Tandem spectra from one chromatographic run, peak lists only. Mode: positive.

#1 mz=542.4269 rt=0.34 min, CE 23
m/z 216.528; 8930 | 129.154; 9989 | 129.072; 9359 | 95.366; 9999 | 84.280; 9467 | 75.830; 9716

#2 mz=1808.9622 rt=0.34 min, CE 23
m/z 1061.223; 9999 | 480.564; 9018 | 469.021; 9218 | 417.028; 7929 | 415.609; 8085 | 375.907; 7743

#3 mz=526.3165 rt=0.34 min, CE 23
m/z 374.904; 9350 | 336.847; 8451 | 244.876; 9140 | 179.861; 9999 | 68.033; 8744

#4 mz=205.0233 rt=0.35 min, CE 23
m/z 205.024; 9999 | 192.229; 1345 | 127.827; 1352 | 88.978; 2144 | 83.045; 1323 | 71.946; 1345 | 54.080; 1342

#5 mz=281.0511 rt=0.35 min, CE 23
m/z 281.051; 9999 | 174.843; 5458 | 118.041; 5912 | 86.886; 5327 | 54.017; 6161

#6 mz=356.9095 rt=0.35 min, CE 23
m/z 287.090; 5661 | 287.007; 8383 | 203.154; 4759 | 202.066; 9999 | 137.171; 6085 | 121.045; 5255 | 100.902; 5536 | 57.990; 5817

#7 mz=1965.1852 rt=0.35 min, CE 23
m/z 1519.887; 9999 | 725.825; 6591 | 679.031; 7231 | 521.016; 7543 | 395.311; 8222 | 270.882; 6742

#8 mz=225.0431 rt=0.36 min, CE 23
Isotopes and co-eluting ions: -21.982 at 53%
m/z 225.043; 9999 | 151.021; 2644 | 69.032; 2972

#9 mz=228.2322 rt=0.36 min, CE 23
m/z 228.232; 9999 | 217.647; 2413 | 178.820; 2427 | 108.199; 2863 | 106.674; 2812 | 105.703; 2551 | 89.646; 2474 | 67.837; 2732 | 50.039; 2411

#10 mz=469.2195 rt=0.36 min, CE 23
m/z 469.219; 9999 | 417.975; 3464 | 404.806; 3332 | 202.066; 5805 | 182.190; 3618 | 114.079; 3115

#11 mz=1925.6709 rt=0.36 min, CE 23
m/z 1759.074; 9887 | 1733.786; 9999 | 1376.344; 8603 | 1110.087; 9291 | 1027.783; 8056 | 970.650; 9281 | 835.890; 8822 | 721.622; 8417 | 712.742; 9799 | 405.993; 8700 | 253.896; 7797 | 250.687; 7665 | 244.774; 7641 | 237.314; 7685 | 235.039; 7778 | 156.291; 9677

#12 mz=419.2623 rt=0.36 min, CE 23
m/z 378.865; 8803 | 264.893; 7402 | 257.058; 7543 | 185.112; 8744 | 98.072; 8324 | 97.936; 9999

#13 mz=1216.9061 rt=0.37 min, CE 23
m/z 917.002; 9999 | 843.405; 9550 | 529.466; 8891 | 416.244; 8998 | 227.756; 7343

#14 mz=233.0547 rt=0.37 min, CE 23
m/z 233.054; 9999 | 117.108; 1283 | 88.978; 1559 | 50.047; 1355

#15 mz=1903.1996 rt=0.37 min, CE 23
m/z 1478.823; 9594 | 1247.833; 9999 | 1236.051; 8539 | 1024.392; 9403 | 376.176; 9604 | 286.396; 8456 | 257.527; 8583 | 235.691; 8188 | 232.885; 8168 | 203.010; 9013 | 169.166; 9130 | 156.543; 8627 | 152.193; 9164

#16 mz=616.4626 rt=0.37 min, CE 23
m/z 225.103; 8822 | 217.230; 7992 | 174.044; 8490 | 133.893; 7358 | 104.038; 7836 | 103.118; 8300 | 98.884; 9999

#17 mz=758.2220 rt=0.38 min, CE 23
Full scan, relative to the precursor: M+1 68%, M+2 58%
m/z 758.222; 725 | 668.634; 486 | 598.125; 467 | 563.079; 560 | 503.108; 5732 | 429.088; 6332 | 415.036; 4155 | 359.029; 3608 | 355.069; 2966 | 341.018; 747 | 299.062; 9999 | 295.103; 1017 | 281.051; 2451 | 280.944; 417 | 239.095; 2029 | 225.043; 1041 | 221.085; 1356 | 167.056; 1609 | 149.045; 1118 | 116.020; 461

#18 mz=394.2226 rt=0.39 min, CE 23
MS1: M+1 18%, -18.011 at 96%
m/z 219.003; 9113 | 187.037; 8905 | 153.944; 9999 | 121.938; 8584 | 68.033; 8895

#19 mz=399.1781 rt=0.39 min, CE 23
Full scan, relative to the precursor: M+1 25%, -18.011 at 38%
m/z 399.178; 9999 | 331.656; 250 | 160.198; 272 | 90.923; 221

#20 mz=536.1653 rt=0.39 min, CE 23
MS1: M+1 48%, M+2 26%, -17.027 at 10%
m/z 503.107; 4372 | 415.037; 6415 | 374.312; 3188 | 372.746; 2671 | 349.983; 2519 | 336.847; 2741 | 299.062; 9999 | 286.792; 2790 | 281.051; 3520

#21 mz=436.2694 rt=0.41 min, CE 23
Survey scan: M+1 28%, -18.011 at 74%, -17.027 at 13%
m/z 413.592; 9145 | 217.790; 9999 | 167.226; 9130 | 144.973; 9789 | 131.351; 8715 | 81.525; 9130 | 75.315; 8515 | 66.271; 8227 | 65.821; 9931 | 60.910; 8910

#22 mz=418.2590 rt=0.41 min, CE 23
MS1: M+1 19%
m/z 384.871; 9525 | 163.171; 7895 | 88.978; 9999 | 76.095; 7558 | 57.026; 8749

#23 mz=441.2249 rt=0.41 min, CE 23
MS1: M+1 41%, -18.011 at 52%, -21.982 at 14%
m/z 441.225; 9999 | 439.690; 470 | 434.735; 361 | 385.988; 387 | 307.245; 430 | 269.277; 414 | 120.982; 438 | 103.954; 418

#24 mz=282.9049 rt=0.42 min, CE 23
m/z 245.094; 8772 | 129.824; 9341 | 96.045; 9999 | 74.998; 9010

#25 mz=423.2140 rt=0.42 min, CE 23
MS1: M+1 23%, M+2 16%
m/z 423.214; 9999 | 419.750; 807 | 412.720; 820 | 242.951; 879 | 210.876; 842 | 193.772; 997 | 185.888; 819 | 80.106; 820

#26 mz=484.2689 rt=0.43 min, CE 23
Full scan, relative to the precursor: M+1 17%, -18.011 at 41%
m/z 484.273; 9999 | 475.266; 5742 | 312.952; 5546 | 193.988; 5097 | 64.036; 5297

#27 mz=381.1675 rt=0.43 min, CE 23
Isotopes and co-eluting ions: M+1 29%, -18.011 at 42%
m/z 381.167; 9999 | 332.756; 644 | 231.180; 660 | 119.035; 681

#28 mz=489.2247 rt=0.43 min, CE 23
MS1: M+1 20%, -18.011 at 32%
m/z 489.225; 9999 | 475.761; 725 | 243.991; 834 | 207.177; 745 | 179.031; 740 | 100.019; 798 | 91.879; 737

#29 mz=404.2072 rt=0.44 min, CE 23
m/z 303.995; 9062 | 276.257; 8910 | 201.974; 9999 | 61.087; 9110

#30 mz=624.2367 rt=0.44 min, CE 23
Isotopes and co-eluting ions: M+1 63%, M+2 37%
m/z 540.376; 5322 | 425.921; 6093 | 389.662; 5629 | 364.187; 5820 | 350.187; 5493 | 345.833; 6078 | 307.160; 5615 | 302.707; 5507 | 302.244; 5585 | 295.103; 7914 | 256.115; 5947 | 239.095; 6479 | 202.066; 9999 | 105.126; 4887 | 77.883; 4855

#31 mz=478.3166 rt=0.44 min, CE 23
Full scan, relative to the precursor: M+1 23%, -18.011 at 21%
m/z 234.514; 9999 | 106.063; 7563 | 101.448; 8915 | 101.380; 8398 | 92.189; 7426 | 75.379; 9096 | 74.701; 9945 | 68.278; 8705 | 61.811; 7826 | 52.302; 7665

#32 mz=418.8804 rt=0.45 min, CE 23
m/z 321.111; 9428 | 267.175; 9374 | 201.069; 9999 | 116.152; 9257

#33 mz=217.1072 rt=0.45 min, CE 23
m/z 217.109; 9999 | 155.070; 3271 | 100.900; 1854

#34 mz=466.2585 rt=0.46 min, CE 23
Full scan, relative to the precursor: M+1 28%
m/z 366.470; 8085 | 273.480; 8056 | 241.465; 7719 | 230.217; 9594 | 197.731; 9999 | 180.241; 8197 | 161.918; 8085 | 123.769; 8432 | 101.509; 7875 | 85.396; 8407 | 80.499; 7577 | 78.654; 8573 | 71.419; 8900 | 71.303; 7782 | 69.688; 8197 | 64.346; 8432 | 52.779; 7548

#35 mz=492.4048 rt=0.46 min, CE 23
m/z 434.474; 9857 | 276.959; 9115 | 215.122; 9999 | 130.104; 9208

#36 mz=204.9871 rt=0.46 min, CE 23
m/z 204.987; 9999 | 182.221; 1232 | 88.978; 2408

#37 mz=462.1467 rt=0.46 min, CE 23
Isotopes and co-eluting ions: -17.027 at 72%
m/z 335.389; 9599 | 221.869; 9999 | 194.115; 9203 | 194.021; 8515 | 181.223; 9330 | 92.122; 9667 | 87.949; 8969 | 69.018; 8554

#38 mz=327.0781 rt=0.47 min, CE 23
m/z 327.078; 9999 | 265.080; 2707 | 215.885; 2934 | 72.898; 2937

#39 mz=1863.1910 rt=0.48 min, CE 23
m/z 1360.630; 6445 | 1229.036; 6298 | 892.663; 6777 | 575.916; 6747 | 247.208; 6015 | 208.801; 5683 | 202.089; 9999

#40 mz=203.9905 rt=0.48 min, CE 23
m/z 203.991; 9999 | 196.993; 1056 | 91.978; 967 | 88.978; 1109

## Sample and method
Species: Homo sapiens
MS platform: Thermo Orbitrap Exploris 240
Run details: material: cultured fibroblast cells; treatment: mock infection; strain: HFF-hTERT fibroblasts; time: 48 hours post infection; chromatography: Reversed phase; Phenomenex Kinetex C18 (100 x 2.1mm,2.6um); infection status: Uninfected
Project: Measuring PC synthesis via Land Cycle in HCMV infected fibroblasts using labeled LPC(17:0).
